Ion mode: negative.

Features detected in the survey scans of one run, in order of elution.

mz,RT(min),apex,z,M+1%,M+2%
201.863,14.04,1.5e1,-,-,-
641.422,14.05,1.1e1,-,-,-
216.857,14.05,2.0e1,-,-,-
405.279,14.06,1.0e1,-,-,-
128.935,14.06,8.1e0,-,-,-
531.147,14.06,6.1e0,-,-,-
126.932,14.07,8.8e0,-,-,-
683.465,14.08,2.0e1,-,-,-
447.261,14.09,1.4e1,-,-,-
172.868,14.09,1.3e1,-,-,-
145.930,14.09,1.2e1,-,-,-
684.502,14.09,6.1e0,-,-,-
200.863,14.10,3.5e1,-,-,-
272.801,14.10,1.6e1,-,-,-
112.987,14.11,2.0e1,-,-,-
274.802,14.11,9.8e0,-,-,-
113.930,14.12,1.3e1,-,-,-
344.865,14.12,7.1e0,-,-,-
709.497,14.13,1.8e1,-,-,-
146.931,14.14,1.0e1,-,-,-
485.292,14.15,4.3e1,-,-,-
137.012,14.15,2.8e1,-,-,-
174.869,14.16,2.6e1,-,-,-
176.863,14.16,1.5e1,-,-,-
167.873,14.16,8.1e0,-,-,-
353.206,14.16,9.1e0,-,-,-
114.941,14.17,3.2e1,-,-,-
102.954,14.17,1.6e1,-,-,-
134.896,14.18,3.0e1,-,-,-
325.200,14.18,2.4e1,-,-,-
838.494,14.19,3.5e1,-,-,-
685.496,14.19,2.8e1,1,59,-
118.933,14.19,1.8e1,-,-,-
128.935,14.20,8.1e0,-,-,-
709.485,14.21,2.1e1,-,-,-
1120.846,14.21,1.1e1,-,-,-
112.987,14.21,1.9e1,-,-,-
101.936,14.22,3.0e1,-,-,-
101.933,14.23,2.0e1,-,-,-
113.929,14.23,1.3e1,-,-,-
697.491,14.26,2.1e1,1,38,-
465.349,14.26,1.9e1,-,-,-
172.868,14.26,1.3e1,-,-,-
1119.841,14.26,1.2e1,-,-,-
144.925,14.27,5.2e1,-,-,-
102.942,14.27,2.5e1,-,-,-
118.930,14.27,1.7e1,-,-,-
123.904,14.27,9.1e0,-,-,-
838.496,14.27,4.7e1,-,-,-
174.868,14.27,2.7e1,-,-,-
125.933,14.30,4.1e1,-,-,-
136.894,14.30,1.2e1,-,-,-
344.857,14.31,8.1e0,-,-,-
272.799,14.32,1.7e1,-,-,-
485.292,14.34,3.5e1,-,-,-
125.929,14.35,3.4e1,-,-,-
709.504,14.39,2.4e1,-,-,-
101.932,14.39,2.0e1,-,-,-
216.859,14.39,2.0e1,-,-,-
118.932,14.40,2.1e1,-,-,-
172.868,14.40,1.6e1,-,-,-
118.936,14.42,2.0e1,-,-,-
144.928,14.43,6.3e1,-,-,-
272.795,14.45,1.7e1,-,-,-
466.346,14.45,9.8e0,-,-,-
325.191,14.46,3.6e1,-,-,-
683.500,14.46,2.6e1,-,-,-
447.268,14.46,1.7e1,-,-,-
713.190,14.46,9.1e0,-,-,-
437.364,14.47,1.0e1,-,-,-
401.804,14.47,6.1e0,-,-,-
117.931,14.49,5.9e1,-,-,-
838.500,14.49,3.8e1,-,-,-
136.898,14.49,1.4e1,-,-,-
101.938,14.49,2.9e1,-,-,-
451.336,14.49,2.8e1,-,-,-
113.930,14.49,1.9e1,-,-,-
125.929,14.50,4.3e1,-,-,-
112.989,14.51,2.4e1,-,-,-
838.482,14.53,3.5e1,-,-,-
114.938,14.54,3.1e1,-,-,-
134.900,14.54,3.0e1,-,-,-
447.256,14.54,2.0e1,-,-,-
172.867,14.54,1.2e1,-,-,-
137.011,14.56,2.4e1,-,-,-
146.931,14.56,1.3e1,-,-,-
485.287,14.57,3.7e1,-,-,-
685.497,14.57,3.2e1,-,-,-
284.795,14.57,7.0e0,-,-,-
698.530,14.59,1.3e1,-,-,-
101.931,14.60,2.2e1,-,-,-
709.489,14.60,2.1e1,-,-,-
466.362,14.60,1.3e1,-,-,-
437.355,14.60,1.0e1,-,-,-
183.855,14.60,6.5e0,-,-,-
200.865,14.60,4.8e1,-,-,-
655.433,14.60,4.5e1,-,-,-
325.194,14.60,3.3e1,-,-,-
686.486,14.60,1.5e1,-,-,-
167.864,14.61,8.1e0,-,-,-
656.424,14.62,1.9e1,-,-,-
447.256,14.62,1.7e1,-,-,-
123.908,14.62,1.0e1,-,-,-
451.329,14.63,2.9e1,-,-,-
102.942,14.63,2.5e1,-,-,-
112.991,14.63,1.8e1,-,-,-
821.462,14.63,1.3e1,-,-,-
429.807,14.63,8.1e0,-,-,-
199.857,14.64,5.3e1,-,-,-
299.266,14.64,1.2e1,-,-,-
477.194,14.65,8.1e0,-,-,-
465.346,14.65,3.2e1,-,-,-
709.504,14.65,2.5e1,-,-,-
118.934,14.65,1.8e1,-,-,-
145.929,14.65,1.1e1,-,-,-
101.935,14.66,2.7e1,-,-,-
1120.860,14.66,1.1e1,-,-,-
200.862,14.67,3.6e1,-,-,-
683.507,14.67,2.8e1,-,-,-
102.934,14.67,2.0e1,-,-,-
451.334,14.68,3.2e1,-,-,-
216.862,14.68,1.9e1,-,-,-
127.935,14.68,1.3e1,-,-,-
214.867,14.68,6.1e0,-,-,-
137.013,14.69,1.6e1,-,-,-
134.896,14.70,2.7e1,-,-,-
1106.881,14.70,1.2e1,-,-,-
126.935,14.70,9.1e0,-,-,-
172.872,14.71,1.5e1,-,-,-
840.495,14.71,1.3e1,-,-,-
447.247,14.71,1.4e1,-,-,-
183.861,14.71,1.2e1,-,-,-
169.878,14.71,1.1e1,-,-,-
685.484,14.72,3.5e1,-,-,-
113.931,14.72,2.5e1,-,-,-
114.941,14.72,2.3e1,-,-,-
452.339,14.72,1.7e1,-,-,-
141.924,14.72,9.1e0,-,-,-
713.202,14.73,1.1e1,-,-,-
838.499,14.74,3.9e1,-,-,-
174.870,14.74,3.1e1,-,-,-
137.009,14.74,1.6e1,-,-,-
176.864,14.74,1.6e1,-,-,-
709.486,14.75,1.8e1,-,-,-
272.795,14.75,1.8e1,-,-,-
837.485,14.76,5.8e1,-,-,-
117.928,14.76,5.1e1,-,-,-
805.660,14.76,1.2e1,-,-,-
410.258,14.76,1.1e1,-,-,-
705.551,14.76,7.5e0,-,-,-
127.937,14.77,1.3e1,-,-,-
136.895,14.77,1.3e1,-,-,-
199.855,14.80,6.0e1,-,-,-
485.293,14.80,3.6e1,-,-,-
134.900,14.80,2.9e1,-,-,-
102.936,14.80,2.7e1,-,-,-
1105.843,14.80,1.4e1,-,-,-
137.012,14.83,1.3e1,-,-,-
134.897,14.84,3.1e1,-,-,-
1105.873,14.84,1.4e1,-,-,-
1120.852,14.85,1.8e1,-,-,-
276.793,14.85,1.7e1,-,-,-
176.866,14.86,1.7e1,-,-,-
806.617,14.86,1.1e1,-,-,-
183.864,14.86,1.1e1,-,-,-
686.482,14.87,1.9e1,-,-,-
114.938,14.87,3.3e1,-,-,-
112.988,14.87,3.0e1,-,-,-
174.870,14.91,3.1e1,-,-,-
713.189,14.91,2.1e1,-,-,-
118.934,14.91,1.8e1,-,-,-
169.874,14.92,1.3e1,-,-,-
777.565,14.93,9.1e0,-,-,-
518.983,14.93,9.1e0,-,-,-
311.153,14.93,8.1e0,-,-,-
485.286,14.94,4.3e1,-,-,-
102.939,14.95,2.8e1,-,-,-
926.223,14.95,9.1e0,-,-,-
102.936,14.97,2.7e1,-,-,-
136.894,14.97,1.1e1,-,-,-
698.506,14.98,1.9e1,-,-,-
476.192,14.98,1.1e1,-,-,-
201.862,14.98,2.5e1,-,-,-
134.898,14.99,3.5e1,-,-,-
299.795,14.99,1.8e1,-,-,-
686.490,14.99,1.4e1,-,-,-
451.343,15.00,4.4e1,-,-,-
325.189,15.00,4.2e1,-,-,-
216.858,15.00,3.7e1,-,-,-
1105.880,15.00,2.6e1,-,-,-
1106.860,15.00,1.8e1,-,-,-
606.674,15.00,8.2e0,-,-,-
112.986,15.01,3.1e1,-,-,-
888.498,15.01,1.0e1,-,-,-
711.508,15.02,2.7e1,-,-,-
283.785,15.02,1.5e1,-,-,-
871.645,15.02,1.3e1,-,-,-
719.506,15.04,1.3e1,-,-,-
685.498,15.04,3.9e1,-,-,-
197.861,15.04,1.5e1,-,-,-
172.869,15.07,1.8e1,-,-,-
276.789,15.07,1.8e1,-,-,-
531.109,15.07,1.4e1,-,-,-
113.931,15.08,3.6e1,-,-,-
184.868,15.09,2.6e1,-,-,-
127.936,15.09,1.3e1,-,-,-
114.937,15.09,3.9e1,-,-,-
299.790,15.09,1.9e1,-,-,-
823.508,15.09,1.4e1,-,-,-
395.271,15.09,9.4e0,-,-,-
683.495,15.10,4.1e1,-,-,-
374.720,15.10,2.1e1,-,-,-
838.497,15.11,5.1e1,-,-,-
619.266,15.12,5.9e1,-,-,-
821.470,15.12,2.4e1,-,-,-
811.464,15.12,1.7e1,-,-,-
1106.892,15.13,2.1e1,-,-,-
383.713,15.13,1.5e1,-,-,-
844.413,15.13,1.1e1,-,-,-
714.205,15.14,1.5e1,-,-,-
485.294,15.16,4.8e1,-,-,-
683.486,15.16,4.5e1,-,-,-
376.717,15.16,1.6e1,-,-,-
452.321,15.16,1.1e1,-,-,-
739.462,15.16,1.1e1,-,-,-
216.856,15.17,6.2e1,-,-,-
217.858,15.17,3.3e1,-,-,-
871.664,15.17,1.8e1,-,-,-
1119.847,15.18,4.3e1,-,-,-
272.796,15.18,3.6e1,-,-,-
198.869,15.18,1.9e1,-,-,-
1105.883,15.19,3.4e1,-,-,-
114.938,15.20,5.0e1,-,-,-
274.797,15.20,4.6e1,-,-,-
290.789,15.20,2.0e1,-,-,-
390.713,15.20,1.8e1,-,-,-
176.865,15.20,2.2e1,-,-,-
699.496,15.20,2.1e1,-,-,-
1121.843,15.20,1.6e1,-,-,-
465.343,15.21,3.5e1,-,-,-
102.934,15.21,2.4e1,-,-,-
184.867,15.21,2.3e1,-,-,-
685.497,15.23,5.6e1,-,-,-
190.864,15.23,2.0e1,-,-,-
383.700,15.24,1.9e1,-,-,-
125.935,15.26,4.5e1,-,-,-
709.489,15.26,3.7e1,-,-,-
217.861,15.26,2.4e1,-,-,-
287.791,15.26,1.5e1,-,-,-
451.337,15.27,5.2e1,1,25,-
485.292,15.28,3.9e1,-,-,-
174.868,15.29,4.4e1,-,-,-
683.516,15.30,3.8e1,-,-,-
134.897,15.30,2.4e1,-,-,-
283.791,15.30,2.2e1,-,-,-
316.783,15.30,2.1e1,-,-,-
805.628,15.30,2.0e1,-,-,-
1092.839,15.30,1.6e1,-,-,-
465.344,15.31,4.6e1,-,-,-
118.931,15.31,3.7e1,-,-,-
201.861,15.31,3.1e1,-,-,-
275.794,15.31,1.9e1,-,-,-
713.194,15.31,1.9e1,-,-,-
136.899,15.31,1.6e1,-,-,-
925.233,15.31,2.7e1,-,-,-
599.437,15.31,1.9e1,-,-,-
197.863,15.32,2.0e1,-,-,-
707.517,15.32,1.9e1,-,-,-
1107.890,15.33,1.9e1,-,-,-
202.869,15.33,1.1e1,-,-,-
216.859,15.34,7.2e1,-,-,-
437.349,15.34,2.3e1,-,-,-
183.864,15.34,1.8e1,-,-,-
214.866,15.34,1.6e1,-,-,-
325.190,15.35,3.9e1,-,-,-
276.792,15.35,3.0e1,-,-,-
101.935,15.36,5.2e1,-,-,-
283.784,15.36,2.2e1,-,-,-
190.861,15.36,1.7e1,-,-,-
591.265,15.37,5.0e1,1,51,-
1063.801,15.37,1.3e1,-,-,-
184.870,15.38,3.1e1,-,-,-
437.336,15.38,2.1e1,-,-,-
201.860,15.40,4.4e1,-,-,-
710.495,15.40,2.2e1,-,-,-
925.234,15.40,2.1e1,-,-,-
176.861,15.40,1.9e1,-,-,-
807.629,15.40,1.2e1,-,-,-
838.498,15.41,4.3e1,-,-,-
714.544,15.41,1.7e1,-,-,-
297.797,15.41,1.1e1,-,-,-
272.797,15.42,3.1e1,-,-,-
172.866,15.42,1.4e1,-,-,-
112.989,15.42,4.9e1,-,-,-
1105.869,15.42,4.8e1,-,-,-
118.935,15.42,3.7e1,-,-,-
1119.855,15.43,6.1e1,-,-,-
1092.831,15.43,1.8e1,-,-,-
189.858,15.43,1.7e1,-,-,-
276.795,15.45,2.6e1,-,-,-
466.348,15.45,2.1e1,-,-,-
708.530,15.45,1.8e1,-,-,-
145.927,15.45,1.4e1,-,-,-
101.933,15.46,5.4e1,-,-,-
451.334,15.46,4.6e1,-,-,-
1121.832,15.46,2.5e1,-,-,-
299.782,15.47,2.3e1,-,-,-
1161.852,15.47,1.3e1,-,-,-
1106.873,15.47,4.7e1,-,-,-
201.865,15.47,3.4e1,-,-,-
807.619,15.48,2.0e1,-,-,-
376.715,15.49,1.6e1,-,-,-
132.930,15.49,1.0e1,-,-,-
125.932,15.50,5.4e1,-,-,-
569.406,15.50,2.2e1,-,-,-
377.717,15.50,1.0e1,-,-,-
707.514,15.51,2.3e1,-,-,-
507.398,15.51,1.4e1,-,-,-
183.869,15.52,1.6e1,-,-,-
263.169,15.52,1.5e1,-,-,-
685.485,15.53,5.5e1,-,-,-
838.499,15.53,4.8e1,-,-,-
174.870,15.53,3.6e1,-,-,-
709.493,15.53,3.4e1,-,-,-
451.341,15.53,5.7e1,-,-,-
1105.855,15.53,5.4e1,-,-,-
697.500,15.53,3.3e1,-,-,-
283.788,15.53,3.0e1,-,-,-
483.355,15.53,1.8e1,-,-,-
485.288,15.54,3.7e1,-,-,-
795.534,15.55,4.9e1,-,-,-
274.792,15.55,3.8e1,-,-,-
764.579,15.55,1.9e1,-,-,-
176.862,15.55,1.6e1,-,-,-
132.930,15.55,1.0e1,-,-,-
118.932,15.56,3.3e1,-,-,-
102.935,15.56,2.2e1,-,-,-
197.863,15.56,2.0e1,-,-,-
183.863,15.56,1.6e1,-,-,-
480.381,15.57,6.8e1,-,-,-
805.621,15.57,3.4e1,-,-,-
684.508,15.57,2.4e1,-,-,-
763.592,15.58,2.1e1,-,-,-
917.691,15.58,1.6e1,-,-,-
272.798,15.59,3.2e1,-,-,-
712.498,15.59,2.7e1,-,-,-
299.782,15.59,2.1e1,-,-,-
1107.879,15.60,2.8e1,-,-,-
400.713,15.60,1.6e1,-,-,-
113.929,15.61,5.2e1,-,-,-
711.520,15.62,4.1e1,-,-,-
102.940,15.63,2.4e1,-,-,-
685.488,15.64,5.3e1,-,-,-
902.675,15.64,1.4e1,-,-,-
465.350,15.64,5.4e1,-,-,-
325.194,15.64,3.7e1,-,-,-
134.899,15.64,2.6e1,-,-,-
293.183,15.66,2.5e1,-,-,-
395.270,15.67,5.3e1,-,-,-
283.786,15.67,2.8e1,-,-,-
198.873,15.67,2.0e1,-,-,-
821.550,15.68,5.8e1,-,-,-
174.867,15.68,3.5e1,-,-,-
452.341,15.68,3.0e1,-,-,-
276.790,15.68,2.4e1,-,-,-
882.732,15.68,1.7e1,-,-,-
902.711,15.68,1.4e1,-,-,-
655.538,15.68,1.4e1,-,-,-
136.897,15.68,1.3e1,-,-,-
1121.861,15.69,3.7e1,-,-,-
915.691,15.69,3.6e1,-,-,-
217.859,15.69,1.9e1,-,-,-
871.690,15.69,2.5e1,-,-,-
222.844,15.69,1.2e1,-,-,-
709.482,15.71,3.9e1,-,-,-
1149.862,15.71,1.3e1,-,-,-
113.931,15.72,4.6e1,-,-,-
697.510,15.73,4.3e1,-,-,-
997.798,15.73,2.0e1,-,-,-
145.930,15.73,1.8e1,-,-,-
883.712,15.73,1.7e1,-,-,-
705.575,15.73,1.3e1,-,-,-
529.425,15.73,9.1e0,-,-,-
183.861,15.74,1.9e1,-,-,-
807.585,15.74,1.4e1,-,-,-
902.694,15.75,1.8e1,-,-,-
376.712,15.75,1.8e1,-,-,-
316.785,15.75,1.6e1,-,-,-
1033.756,15.75,1.1e1,-,-,-
871.665,15.75,2.4e1,-,-,-
299.786,15.75,2.4e1,-,-,-
197.866,15.75,1.7e1,-,-,-
684.507,15.76,3.8e1,-,-,-
1091.847,15.76,2.2e1,-,-,-
214.871,15.76,1.7e1,-,-,-
1120.867,15.77,6.0e1,-,-,-
202.863,15.77,2.1e1,-,-,-
1049.802,15.77,1.1e1,-,-,-
960.604,15.78,4.9e1,-,-,-
1122.833,15.78,1.6e1,-,-,-
